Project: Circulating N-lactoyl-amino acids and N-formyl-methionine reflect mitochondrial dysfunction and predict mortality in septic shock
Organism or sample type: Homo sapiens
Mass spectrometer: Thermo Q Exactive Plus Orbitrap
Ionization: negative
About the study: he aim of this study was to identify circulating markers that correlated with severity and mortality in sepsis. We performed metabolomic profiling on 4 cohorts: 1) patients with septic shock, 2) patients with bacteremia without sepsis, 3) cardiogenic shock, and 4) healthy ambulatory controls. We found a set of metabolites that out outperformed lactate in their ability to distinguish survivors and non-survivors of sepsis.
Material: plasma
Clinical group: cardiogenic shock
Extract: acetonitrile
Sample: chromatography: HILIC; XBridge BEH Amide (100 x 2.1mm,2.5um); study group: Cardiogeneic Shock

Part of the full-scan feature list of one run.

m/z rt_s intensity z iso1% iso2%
117.063 174 3.4e4 - - -
262.033 174 3.3e4 - - -
135.065 174 2.6e4 - - -
264.058 175 2.8e5 - - -
200.033 175 2.1e5 - - -
133.051 175 1.0e5 - - -
199.059 175 9.1e4 - - -
217.089 175 6.3e4 - - -
238.007 175 5.0e4 - - -
356.099 175 4.0e4 - - -
379.091 175 3.8e4 - - -
300.040 175 3.1e4 - - -
416.022 175 2.7e4 - - -
210.071 175 2.5e4 - - -
186.041 176 2.8e4 - - -
234.976 176 2.6e4 - - -
146.072 176 2.5e4 - - -
228.081 178 4.1e5 1 10 6
102.010 178 3.8e4 - - -
240.026 178 3.6e4 - - -
151.061 179 2.4e5 - - -
266.055 179 9.3e4 - - -
101.007 179 8.6e4 - - -
178.044 179 5.5e4 - - -
149.082 179 4.0e4 - - -
320.066 179 3.1e4 - - -
291.077 179 3.0e4 - - -
257.992 179 2.7e4 - - -
91.040 179 2.6e4 - - -
286.974 179 2.6e4 - - -
284.089 180 1.8e5 1 14 -
341.110 180 3.1e4 - - -
100.986 183 6.3e4 - - -
223.020 183 3.4e4 - - -
147.066 184 2.4e5 - - -
146.966 184 1.6e5 - - -
161.046 184 9.6e4 - - -
181.073 184 8.1e4 - - -
216.034 184 8.0e4 - - -
213.002 184 4.7e4 - - -
226.049 184 4.1e4 - - -
183.987 184 2.8e4 - - -
157.013 185 2.8e5 - - -
268.059 185 8.8e4 - - -
275.997 185 5.2e4 - - -
153.067 185 2.6e4 - - -
92.928 187 3.5e5 - - -
192.990 187 3.5e5 - - -
156.991 187 3.1e5 - - -
135.012 187 2.7e5 - - -
422.121 187 2.1e5 - - -
124.002 187 2.0e5 - - -
245.130 187 1.8e5 1 15 -
236.010 187 1.8e5 - - -
159.103 187 1.5e5 - - -
194.987 187 9.9e4 - - -
141.092 187 8.3e4 - - -
244.015 187 6.0e4 - - -
74.962 187 5.4e4 - - -
221.067 187 4.3e4 - - -
213.997 187 2.7e4 - - -
306.058 188 5.2e5 1 10 -
85.030 188 3.6e5 - - -
130.023 188 2.7e5 - - -
91.030 188 2.4e5 - - -
119.947 188 2.0e5 - - -
435.089 188 1.9e5 - - -
121.944 188 7.4e4 - - -
239.010 188 6.4e4 - - -
104.026 188 3.8e4 - - -
252.946 190 4.2e5 - - -
443.075 190 2.2e5 - - -
465.100 190 1.4e5 - - -
303.083 190 1.4e5 - - -
304.897 190 1.0e5 - - -
168.858 190 8.5e4 - - -
425.121 190 7.7e4 - - -
302.899 190 7.2e4 - - -
254.943 190 6.9e4 - - -
83.014 190 4.8e4 - - -
196.843 190 4.6e4 - - -
454.982 190 3.8e4 - - -
456.980 190 3.5e4 - - -
281.107 191 5.2e5 1 14 31
290.919 191 4.3e5 - - -
154.881 191 4.0e5 - - -
92.026 191 3.6e5 - - -
136.028 191 2.9e5 - - -
110.899 191 2.8e5 - - -
322.988 191 2.7e5 - - -
324.986 191 2.3e5 - - -
337.041 191 2.2e5 - - -
188.035 191 2.2e5 - - -
80.917 191 2.1e5 - - -
78.919 191 1.8e5 - - -
581.241 191 1.7e5 1 42 -
167.837 191 1.3e5 - - -
122.025 191 1.1e5 - - -
507.223 191 1.0e5 - - -
211.098 191 1.0e5 - - -
264.058 191 9.6e4 - - -
152.035 191 8.6e4 - - -
201.055 191 8.0e4 - - -
281.190 191 7.8e4 - - -
131.024 191 7.1e4 - - -
82.030 191 6.3e4 - - -
144.045 191 6.2e4 - - -
202.072 191 6.1e4 - - -
373.102 191 6.0e4 - - -
292.917 191 5.4e4 - - -
158.871 191 5.2e4 - - -
268.920 191 5.1e4 - - -
266.923 191 5.0e4 - - -
230.964 191 5.0e4 - - -
224.030 191 4.9e4 - - -
397.024 191 4.2e4 - - -
156.878 191 3.7e4 - - -
280.036 193 4.3e5 - - -
108.902 193 4.2e5 - - -
135.895 193 4.0e5 - - -
195.089 193 3.6e5 - - -
98.967 193 3.6e5 - - -
149.046 193 3.4e5 - - -
293.998 193 2.9e5 - - -
219.037 193 2.3e5 - - -
110.025 193 2.2e5 - - -
147.030 193 1.8e5 - - -
281.020 193 1.7e5 - - -
200.057 193 1.4e5 - - -
169.834 193 1.4e5 - - -
371.105 193 1.3e5 - - -
282.034 193 1.3e5 - - -
197.068 193 1.3e5 - - -
281.024 193 1.2e5 - - -
112.047 193 1.0e5 - - -
123.902 193 9.9e4 - - -
617.217 193 8.1e4 - - -
329.074 193 7.3e4 - - -
110.036 193 7.1e4 - - -
159.030 193 6.9e4 - - -
347.059 193 6.8e4 - - -
258.992 193 6.8e4 - - -
194.906 193 6.7e4 - - -
171.832 193 6.6e4 - - -
222.077 193 6.0e4 - - -
125.900 193 5.8e4 - - -
172.830 193 5.6e4 - - -
245.139 193 5.5e4 - - -
197.049 193 5.5e4 - - -
162.013 193 5.4e4 - - -
330.754 193 5.4e4 - - -
399.021 193 5.1e4 - - -
199.007 193 5.0e4 - - -
70.261 193 4.8e4 - - -
273.038 193 4.6e4 - - -
277.033 193 4.3e4 - - -
112.955 193 4.2e4 - - -
228.814 193 4.0e4 - - -
433.236 193 3.9e4 - - -
208.062 193 3.9e4 - - -
77.015 193 3.3e4 - - -
177.023 194 4.1e5 1 12 -
266.804 194 3.8e5 - - -
99.009 194 3.7e5 - - -
210.842 194 3.3e5 - - -
208.845 194 2.5e5 - - -
255.135 194 2.5e5 1 16 -
293.176 194 2.4e5 1 21 -
113.049 194 2.3e5 - - -
476.183 194 2.3e5 1 30 -
145.014 194 1.9e5 - - -
212.839 194 1.7e5 - - -
326.759 194 1.3e5 - - -
257.078 194 1.3e5 - - -
275.037 194 1.2e5 - - -
271.041 194 1.2e5 - - -
383.013 194 1.2e5 - - -
217.050 194 1.0e5 - - -
226.816 194 1.0e5 - - -
329.153 194 9.8e4 - - -
398.105 194 9.6e4 - - -
170.997 194 9.4e4 - - -
179.048 194 9.3e4 - - -
166.861 194 8.4e4 - - -
140.035 194 8.0e4 - - -
280.884 194 7.8e4 - - -
342.734 194 7.2e4 - - -
343.995 194 7.2e4 - - -
324.762 194 7.1e4 - - -
191.029 194 7.0e4 - - -
135.971 194 6.6e4 - - -
245.026 194 6.6e4 - - -
224.819 194 6.3e4 - - -
484.284 194 6.2e4 - - -
95.953 194 6.1e4 - - -
180.067 194 5.4e4 - - -
346.118 194 5.3e4 - - -
112.896 194 4.6e4 - - -
153.031 194 4.5e4 - - -
199.002 194 4.5e4 - - -
